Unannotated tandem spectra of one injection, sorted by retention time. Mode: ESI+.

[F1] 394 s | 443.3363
[87.0458,31]
[147.1147,38]
[149.0975,41]
[165.0930,30]
[187.0692,44]
[191.1162,36]
[195.9750,27]
[203.1891,29]
[222.9086,33]
[224.0967,38]
[256.0747,49]
[324.3281,36]
[325.1342,27]
[356.8558,42]
[360.9191,33]
[435.2036,47]
[441.3491,56]
[443.3372,1000]

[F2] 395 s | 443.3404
[75.9393,29]
[126.0971,40]
[140.0692,29]
[142.9458,33]
[150.9700,33]
[166.0955,40]
[188.0566,36]
[203.1846,29]
[206.8442,35]
[220.0923,46]
[237.9899,52]
[250.1400,36]
[297.2136,46]
[325.2770,140]
[345.2167,29]
[391.9825,31]
[441.2562,29]
[443.3378,1000]

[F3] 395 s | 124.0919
[83.0611,954]
[84.0433,477]
[106.0341,954]
[107.0647,409]
[116.9702,613]
[121.1423,1000]

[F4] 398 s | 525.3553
[81.0320,188]
[145.0246,93]
[157.1057,83]
[185.0257,136]
[186.1306,164]
[215.1437,93]
[269.9604,96]
[290.9549,102]
[297.3438,102]
[341.3101,127]
[386.2646,86]
[400.2770,86]
[441.0111,77]
[445.0622,96]
[447.3069,77]
[504.2763,83]
[509.3922,105]
[525.3550,1000]

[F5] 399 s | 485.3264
[89.0657,185]
[131.9720,191]
[165.0527,166]
[196.9597,185]
[267.1842,191]
[343.2170,204]
[359.2520,248]
[365.7194,217]
[397.2780,1000]
[400.2786,268]
[401.2717,146]
[404.2451,153]
[437.2270,191]
[439.0167,229]
[445.1075,159]
[465.4213,166]
[483.3510,229]
[485.3215,637]

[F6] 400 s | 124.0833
[84.0398,1000]
[90.9494,769]

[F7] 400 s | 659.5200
[124.0863,361]
[133.0870,410]
[134.0853,361]
[145.0449,426]
[168.9883,557]
[177.1091,410]
[221.1365,393]
[221.9970,443]
[240.9725,361]
[337.1082,574]
[355.2466,410]
[417.6961,410]
[459.2802,1000]
[493.8655,557]
[538.1641,492]
[567.2250,410]
[609.2949,492]
[657.3217,492]

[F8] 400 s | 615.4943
[89.0586,389]
[90.9801,168]
[113.1373,158]
[121.0515,177]
[133.0857,325]
[177.1138,177]
[185.9505,118]
[221.1369,138]
[254.9489,133]
[264.9365,192]
[265.2579,158]
[409.1272,128]
[415.2585,1000]
[416.2637,370]
[447.8654,128]
[501.8241,177]
[544.8068,148]
[615.4867,429]

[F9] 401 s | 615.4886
[89.0609,581]
[90.0690,162]
[95.0119,162]
[120.9811,174]
[125.8692,180]
[133.0878,1000]
[175.1259,168]
[177.1114,234]
[178.0996,156]
[190.0836,168]
[204.9021,174]
[221.1391,240]
[239.1330,192]
[265.1772,275]
[334.2490,186]
[337.1021,204]
[415.2603,946]
[615.4838,437]

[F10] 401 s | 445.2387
[90.9785,24]
[137.0993,43]
[149.0998,135]
[165.1258,26]
[187.9973,38]
[260.9454,25]
[277.1584,27]
[285.2473,27]
[319.1948,31]
[339.8478,30]
[377.2167,25]
[380.1126,38]
[387.3420,32]
[389.0587,26]
[417.2150,35]
[442.3701,31]
[443.3392,1000]
[445.2380,44]

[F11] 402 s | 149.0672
[80.0524,632]
[105.0209,658]
[105.0343,579]
[109.0769,816]
[117.0637,842]
[127.0164,1000]

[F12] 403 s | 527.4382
[89.0607,895]
[109.0907,176]
[129.1046,183]
[133.0871,510]
[161.0956,203]
[177.8241,209]
[217.0123,209]
[221.1325,301]
[318.9487,183]
[327.2044,1000]
[328.1996,464]
[341.3108,209]
[344.9081,222]
[355.2971,235]
[469.3444,203]
[480.8562,307]
[509.4140,196]
[527.4394,529]

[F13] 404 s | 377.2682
[89.0601,904]
[113.1343,340]
[133.0865,447]
[135.0907,362]
[151.0770,245]
[151.1054,234]
[177.1099,436]
[195.1250,1000]
[245.0127,298]
[263.9536,213]
[276.1985,362]
[296.3070,330]
[311.0264,266]
[331.1531,340]
[338.2440,319]
[375.1550,223]
[375.2062,308]
[375.3780,330]

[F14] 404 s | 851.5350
[87.0458,87]
[144.0789,67]
[167.1230,67]
[337.1087,67]
[357.6583,65]
[412.1847,71]
[438.9183,71]
[551.1291,71]
[657.0729,65]
[744.3425,65]
[788.1994,67]
[805.5310,214]
[806.5412,83]
[807.5510,105]
[810.9025,71]
[847.5933,116]
[848.5881,125]
[851.5469,1000]

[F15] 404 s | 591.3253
[176.9813,69]
[211.1259,85]
[258.0088,82]
[324.2653,69]
[343.1690,1000]
[344.1763,332]
[345.1513,87]
[345.1793,242]
[346.2070,87]
[417.0938,98]
[421.2348,93]
[449.2351,75]
[468.2501,87]
[470.2711,267]
[577.4148,82]
[589.2873,85]
[589.3956,103]
[591.3280,291]

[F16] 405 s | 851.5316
[87.0444,123]
[112.9619,117]
[147.0026,78]
[279.9513,81]
[292.9841,70]
[337.1114,75]
[550.3933,78]
[667.5246,70]
[709.0217,117]
[747.4980,136]
[805.5362,206]
[832.7758,78]
[833.4706,75]
[847.6115,72]
[848.5850,103]
[848.7249,75]
[849.6445,84]
[851.5391,1000]

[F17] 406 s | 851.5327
[87.0448,248]
[136.0079,334]
[179.1033,222]
[254.8422,248]
[297.9347,239]
[301.2653,350]
[311.6797,248]
[367.1766,197]
[501.9442,197]
[533.9295,239]
[553.5469,205]
[649.2708,239]
[668.9149,445]
[690.4503,222]
[805.5422,1000]
[806.5510,274]
[834.9900,231]
[848.6166,342]

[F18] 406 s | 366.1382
[87.0441,967]
[97.0281,1000]
[119.0734,733]
[170.0320,833]
[195.1017,900]
[207.0702,733]
[259.1510,766]
[283.0266,900]
[306.1912,700]
[307.0882,967]
[338.2114,567]
[341.1811,833]
[344.0131,533]
[345.0152,967]

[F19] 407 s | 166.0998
[84.0433,93]
[84.9584,63]
[124.0881,1000]
[125.0772,87]
[126.0744,69]
[126.1295,54]
[162.0068,51]
[166.0971,733]

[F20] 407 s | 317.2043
[85.0629,47]
[91.0592,36]
[105.0322,55]
[147.0797,32]
[149.0229,59]
[149.0603,1000]
[150.0653,158]
[199.0092,42]
[203.9740,32]
[205.0723,45]
[213.1132,53]
[213.9546,38]
[217.1015,47]
[239.9637,38]
[253.2135,60]
[298.3252,32]
[313.2703,59]

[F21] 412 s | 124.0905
[79.0541,12]
[83.0601,17]
[102.9546,7]
[107.0630,9]
[124.0881,1000]

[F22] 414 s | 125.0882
[83.0652,1000]
[97.0645,853]
[102.9738,559]

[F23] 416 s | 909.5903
[87.0455,68]
[142.0258,53]
[183.0638,55]
[196.1208,57]
[226.9553,93]
[229.9584,57]
[282.1033,51]
[283.0143,102]
[284.0222,59]
[302.9863,61]
[771.9502,57]
[863.5607,102]
[863.6204,70]
[864.5898,76]
[878.2093,78]
[905.6489,104]
[906.6505,70]
[909.5880,1000]

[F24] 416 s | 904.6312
[87.0290,137]
[87.0447,760]
[140.0678,137]
[188.9485,177]
[191.0042,154]
[203.1297,137]
[210.0810,200]
[317.2335,229]
[337.0997,137]
[338.1170,154]
[451.0442,137]
[485.1118,171]
[661.3660,206]
[725.9272,223]
[736.7855,177]
[863.5683,160]
[901.5942,137]
[904.6307,1000]

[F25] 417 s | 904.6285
[87.0450,1000]
[135.0010,114]
[142.9498,119]
[261.1714,133]
[271.9249,143]
[310.9070,114]
[365.1074,133]
[395.2664,119]
[443.7589,114]
[467.2965,114]
[496.2070,129]
[510.7107,119]
[595.6190,205]
[597.2720,133]
[839.0691,167]
[863.5725,229]
[864.6086,209]
[904.6339,943]

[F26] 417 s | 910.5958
[133.0865,79]
[179.1055,70]
[229.0024,70]
[246.1188,70]
[262.9173,73]
[283.0695,123]
[338.6736,94]
[373.2574,85]
[468.2915,73]
[504.1960,73]
[550.2636,73]
[558.0712,73]
[805.5378,76]
[863.5890,181]
[864.5818,240]
[906.6332,149]
[907.6547,143]
[910.5870,1000]

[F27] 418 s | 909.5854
[88.0488,77]
[166.0915,58]
[195.9663,92]
[267.2550,79]
[286.9877,81]
[300.9459,60]
[373.2715,68]
[399.2110,58]
[714.0118,66]
[834.9337,55]
[853.7485,96]
[863.5757,194]
[864.5934,55]
[875.8592,58]
[905.3248,77]
[905.6075,96]
[906.6407,70]
[909.5845,1000]

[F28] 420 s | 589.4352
[140.0719,79]
[225.1397,127]
[271.1518,138]
[273.1709,79]
[283.2840,99]
[299.1451,85]
[343.1677,809]
[344.1791,242]
[345.1830,107]
[370.9359,85]
[371.2366,130]
[433.2794,99]
[468.2593,104]
[551.3462,96]
[587.3203,79]
[587.3723,127]
[587.4379,115]
[589.4370,1000]

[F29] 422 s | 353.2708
[90.9768,90]
[97.1037,73]
[125.0117,85]
[147.0857,79]
[173.0740,102]
[240.1153,90]
[287.1940,82]
[305.8141,76]
[308.9902,79]
[310.3198,133]
[331.3112,127]
[335.2639,110]
[339.6594,82]
[351.0934,82]
[351.1803,90]
[351.2195,121]
[351.2731,82]
[353.2693,1000]

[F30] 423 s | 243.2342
[83.0482,80]
[97.0639,89]
[97.1013,86]
[102.0631,68]
[111.0801,96]
[113.1247,83]
[125.0957,96]
[141.0929,80]
[159.9618,68]
[160.9329,99]
[171.1432,96]
[184.8898,77]
[187.1695,71]
[197.1141,71]
[205.2019,108]
[214.0623,102]
[218.9778,68]
[243.2352,1000]

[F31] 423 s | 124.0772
[83.0550,703]
[84.0459,541]
[95.0671,1000]

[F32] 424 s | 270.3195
[80.9464,17]
[85.1017,45]
[87.9818,15]
[99.1204,16]
[125.0338,18]
[141.0052,21]
[147.0970,14]
[167.0736,30]
[189.1137,19]
[195.9545,25]
[207.1444,17]
[229.2359,70]
[230.1413,56]
[236.1499,26]
[268.7647,21]
[270.3173,1000]

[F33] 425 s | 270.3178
[85.1031,17]
[125.1208,16]
[143.9734,21]
[149.0734,20]
[156.0185,34]
[170.0612,21]
[175.1010,18]
[205.2490,26]
[228.2381,20]
[230.1406,30]
[232.0737,26]
[250.1463,36]
[251.1800,20]
[270.3194,1000]

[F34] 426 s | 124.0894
[78.9545,20]
[83.0630,16]
[124.0878,1000]

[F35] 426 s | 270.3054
[85.0982,885]
[111.1090,971]
[128.0651,571]
[157.1868,714]
[158.1578,486]
[210.1768,457]
[213.1239,543]
[230.1415,828]
[231.1298,771]
[240.1190,486]
[249.1548,1000]

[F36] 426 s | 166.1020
[80.9488,47]
[83.0606,51]
[84.9626,59]
[85.0400,43]
[124.0881,1000]
[125.0730,171]
[166.0983,941]

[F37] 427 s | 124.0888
[123.0531,18]
[123.0949,122]
[123.8181,19]
[124.0881,1000]
[124.3660,16]

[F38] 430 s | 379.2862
[89.0635,87]
[100.0771,84]
[123.0412,65]
[137.0950,57]
[139.1085,65]
[181.0942,60]
[209.0770,60]
[247.9821,62]
[249.0856,55]
[253.0822,57]
[293.1442,57]
[329.2485,52]
[337.2234,79]
[359.2172,65]
[362.6767,79]
[377.1999,77]
[377.3192,134]
[379.2893,1000]

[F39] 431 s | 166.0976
[84.0378,40]
[85.0420,42]
[98.8898,62]
[102.9738,46]
[107.0620,101]
[112.0139,59]
[120.0803,35]
[124.0877,695]
[125.0882,72]
[125.9958,61]
[126.0530,29]
[151.0957,42]
[166.0999,1000]

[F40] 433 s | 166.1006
[84.9624,81]
[107.0598,97]
[121.1021,41]
[124.0602,54]
[124.0881,828]
[125.0824,50]
[137.0376,56]
[138.0998,36]
[139.0779,36]
[150.0665,65]
[166.0989,1000]

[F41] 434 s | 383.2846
[80.9469,57]
[111.0828,54]
[159.0911,54]
[197.1099,52]
[235.7737,83]
[250.9781,49]
[264.2968,59]
[268.2321,52]
[278.1320,85]
[293.2354,75]
[296.2979,313]
[315.1711,49]
[325.2262,49]
[367.3329,54]
[367.3665,140]
[381.1329,96]
[381.3083,78]
[383.2822,1000]

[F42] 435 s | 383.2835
[93.0269,86]
[133.0588,91]
[144.0210,80]
[159.0874,99]
[175.1466,80]
[187.1477,59]
[188.1524,88]
[242.0942,107]
[253.0216,67]
[255.1185,75]
[273.0533,83]
[296.3007,323]
[297.3049,96]
[366.3564,70]
[367.3245,102]
[367.3597,118]
[381.1391,249]
[383.2789,1000]

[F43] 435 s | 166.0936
[123.0623,61]
[124.0882,1000]
[125.0737,133]
[126.0716,71]
[148.0914,79]
[149.0714,47]

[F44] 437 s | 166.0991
[80.9494,43]
[84.0433,57]
[107.0617,70]
[120.0843,52]
[120.9672,43]
[123.0799,70]
[124.0888,852]
[125.0843,209]
[147.0941,48]
[148.0878,57]
[151.0038,57]
[162.0123,61]
[166.0991,1000]

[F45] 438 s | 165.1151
[85.0868,89]
[85.1042,76]
[107.0631,63]
[108.0056,47]
[108.0702,102]
[115.1356,44]
[123.0962,104]
[124.0874,1000]
[125.0734,42]
[148.0414,73]
[148.0892,107]
[165.1127,285]

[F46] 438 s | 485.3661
[87.0467,90]
[124.0405,69]
[137.1138,63]
[143.1453,84]
[232.0883,63]
[238.9705,82]
[267.1417,66]
[325.1657,55]
[330.9747,55]
[337.0877,55]
[355.3260,82]
[357.2092,58]
[417.1815,61]
[420.1516,66]
[422.4315,61]
[441.3239,58]
[442.8335,61]
[485.3680,1000]

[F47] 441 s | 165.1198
[81.0363,67]
[81.0686,45]
[83.0605,110]
[84.0461,48]
[107.0620,53]
[109.1027,53]
[124.0887,1000]
[125.0931,115]
[131.9687,48]
[159.9902,48]
[165.1171,304]

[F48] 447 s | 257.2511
[79.0552,66]
[81.0671,66]
[83.0506,77]
[83.0823,58]
[85.1043,125]
[89.0614,143]
[89.0776,77]
[97.1003,61]
[99.0809,77]
[103.0807,96]
[109.1023,138]
[117.0953,77]
[131.1054,82]
[140.0876,82]
[149.1084,58]
[195.1727,66]
[220.1770,74]
[257.2506,1000]

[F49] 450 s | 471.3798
[128.0914,674]
[153.0077,651]
[165.0906,442]
[188.0293,581]
[194.1364,790]
[200.9585,488]
[295.1475,721]
[301.1031,674]
[307.1092,581]
[332.2159,558]
[341.8615,558]
[371.9197,674]
[390.2462,465]
[401.2048,697]
[413.2751,767]
[451.3175,535]
[468.9857,883]
[469.3393,1000]

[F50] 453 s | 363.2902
[125.0327,648]
[133.0763,648]
[151.1176,487]
[159.9711,514]
[219.1065,567]
[239.0637,459]
[244.8566,514]
[257.1855,567]
[263.1318,1000]
[283.0141,487]
[285.2664,648]
[309.2493,459]
[321.3090,514]
[339.2249,541]
[361.2018,567]

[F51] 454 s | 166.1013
[84.0441,40]
[107.0604,39]
[120.0568,42]
[124.0878,1000]
[125.0755,46]
[125.1080,50]
[126.0922,31]
[135.0986,50]
[148.0891,83]
[149.0718,46]
[149.1447,77]
[162.0162,50]
[166.0995,965]

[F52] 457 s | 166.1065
[83.0622,120]
[85.0392,42]
[107.0601,42]
[121.0741,35]
[123.9353,33]
[124.0888,1000]
[125.0803,149]
[126.1113,31]
[150.1309,41]

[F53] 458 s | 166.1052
[79.0592,62]
[83.0581,43]
[84.0416,47]
[98.0764,70]
[99.0541,66]
[123.0886,62]
[124.0890,1000]
[125.0700,45]
[125.0881,81]
[148.0890,72]
[149.0738,62]
[150.0694,205]
[151.0067,53]

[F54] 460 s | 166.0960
[85.0368,41]
[107.0624,84]
[120.0834,73]
[124.0875,1000]
[125.0465,34]
[125.0771,105]
[125.0881,141]
[126.0725,41]
[127.0582,45]
[148.0177,32]
[148.0927,88]
[149.0897,47]
[150.0678,45]
[166.0984,912]

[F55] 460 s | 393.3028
[109.1012,69]
[137.1347,50]
[149.0246,38]
[149.1379,34]
[173.1293,41]
[175.0024,47]
[182.1684,34]
[222.8438,52]
[226.9527,46]
[255.0862,32]
[255.2096,35]
[264.2747,35]
[284.9102,47]
[295.1301,47]
[317.8289,46]
[337.1076,85]
[377.3407,87]
[393.3040,1000]

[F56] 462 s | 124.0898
[83.0608,60]
[124.0880,1000]

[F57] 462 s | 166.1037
[83.0589,43]
[84.9585,70]
[109.0466,80]
[124.0882,1000]
[125.0695,83]
[125.0930,75]
[126.0636,30]
[149.0595,67]

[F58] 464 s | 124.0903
[79.0523,9]
[95.0688,14]
[96.0293,8]
[107.0610,19]
[109.0513,8]
[124.0883,1000]

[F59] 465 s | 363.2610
[80.9454,293]
[90.9780,315]
[99.1174,565]
[104.0077,228]
[104.0456,293]
[149.0266,1000]
[150.0291,239]
[158.9684,793]
[204.1038,391]
[226.9501,250]
[227.0102,250]
[247.1512,446]
[306.1519,261]
[346.3136,293]
[347.1823,239]
[361.1544,272]
[361.2159,522]
[361.3072,250]

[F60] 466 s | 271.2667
[85.1052,255]
[89.0557,255]
[135.0997,277]
[148.0891,511]
[149.0724,340]
[150.0822,308]
[153.1367,457]
[178.1245,202]
[215.0377,213]
[215.1987,223]
[230.1450,1000]
[231.1332,330]
[233.0336,213]
[247.9772,213]

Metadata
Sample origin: Homo sapiens
Instrument: impact
Time: day 24
Clinical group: healthy
Material: feces
Method: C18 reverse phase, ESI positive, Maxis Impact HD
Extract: ethanol-water (9:1)
Dataset: Malawi Legume Study
